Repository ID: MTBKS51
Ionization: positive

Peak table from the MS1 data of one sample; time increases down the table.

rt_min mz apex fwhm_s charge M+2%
16.96 495.440 1.0e2 3 - -
16.96 703.528 9.4e1 19 - -
16.96 497.462 8.1e1 4 - -
16.96 397.330 6.4e1 7 - -
16.96 625.628 5.2e1 4 - -
16.96 763.522 4.9e1 6 - -
16.96 182.187 4.2e1 7 - -
16.97 477.398 1.0e2 16 - -
16.97 425.369 7.9e1 7 - -
16.97 540.431 7.8e1 5 - -
16.97 533.353 5.9e1 6 - -
16.98 581.563 1.1e2 4 - -
16.98 710.624 5.8e1 4 - -
16.98 251.178 3.6e1 4 - -
16.99 703.186 1.3e2 4 - -
16.99 577.527 1.2e2 3 - -
16.99 455.378 1.1e2 9 - -
16.99 642.568 1.1e2 3 - -
16.99 704.189 1.1e2 3 - -
16.99 603.542 9.2e1 4 - -
16.99 645.582 7.6e1 7 - -
16.99 193.158 7.1e1 4 - -
16.99 716.544 6.2e1 8 - -
16.99 500.402 6.1e1 8 - -
16.99 431.320 4.7e1 6 - -
16.99 542.549 4.0e1 3 - -
16.99 789.598 3.8e1 5 - -
17.00 473.358 9.9e1 16 - -
17.00 322.306 7.7e1 3 - -
17.00 790.567 7.2e1 4 1 -
17.00 669.562 7.1e1 5 - -
17.00 555.540 6.6e1 5 - -
17.00 595.464 6.1e1 4 - -
17.00 442.416 5.6e1 4 - -
17.01 569.447 1.0e2 11 - -
17.01 583.462 7.6e1 6 - -
17.01 250.174 7.1e1 5 - -
17.01 417.305 6.5e1 5 - -
17.01 716.655 6.2e1 5 - -
17.01 714.598 1.1e2 4 - -
17.01 406.320 9.9e1 8 - -
17.01 226.179 9.3e1 4 - -
17.01 175.146 5.6e1 2 - -
17.01 211.166 5.0e1 5 - -
17.01 427.305 4.5e1 4 - -
17.02 567.544 1.1e2 4 - -
17.02 671.551 9.5e1 6 - -
17.02 498.489 9.2e1 5 - -
17.02 688.651 8.0e1 6 - -
17.02 611.605 6.6e1 5 - -
17.02 711.605 5.8e1 5 - -
17.02 513.503 5.3e1 11 - -
17.02 625.632 4.8e1 3 - -
17.03 312.321 1.4e2 5 - -
17.03 526.515 1.3e2 19 - -
17.03 712.603 1.2e2 2 - -
17.03 695.564 8.9e1 6 - -
17.03 625.517 8.8e1 4 - -
17.03 659.596 7.0e1 3 - -
17.03 653.544 6.5e1 4 - -
17.03 499.485 4.4e1 2 - -
17.04 379.297 1.2e2 30 - -
17.04 461.367 1.1e2 35 - -
17.04 393.308 1.1e2 33 - -
17.04 559.469 1.0e2 4 - -
17.04 641.522 9.5e1 4 - -
17.04 661.607 9.2e1 11 - -
17.04 462.390 9.0e1 5 - -
17.04 541.423 8.3e1 8 - -
17.04 381.317 8.2e1 5 - -
17.04 644.473 6.8e1 5 - -
17.04 567.444 6.3e1 5 - -
17.04 456.426 6.2e1 5 - -
17.05 547.470 1.2e2 10 - -
17.05 476.402 1.1e2 53 - -
17.05 488.396 1.0e2 4 - -
17.05 448.373 8.5e1 7 - -
17.05 411.351 8.4e1 9 - -
17.05 611.472 7.3e1 5 - -
17.05 570.574 6.7e1 14 - -
17.05 789.587 6.0e1 4 - -
17.05 367.301 5.9e1 4 - -
17.05 584.599 5.2e1 4 - -
17.06 493.429 1.4e2 38 - -
17.06 504.431 1.3e2 37 - -
17.06 613.504 1.3e2 10 - -
17.06 527.414 1.2e2 12 - -
17.06 631.566 1.0e2 5 - -
17.06 436.373 9.0e1 32 - -
17.06 443.322 8.1e1 7 - -
17.06 744.553 7.3e1 5 - -
17.06 745.564 6.3e1 5 - -
17.06 716.532 6.3e1 5 - -
17.06 402.283 5.8e1 7 - -
17.06 834.605 5.0e1 6 - -
17.06 539.513 1.4e2 15 - -
17.06 690.648 1.1e2 4 - -
17.06 467.414 1.0e2 4 - -
17.06 499.384 1.0e2 22 - -
17.06 501.396 1.0e2 19 - -
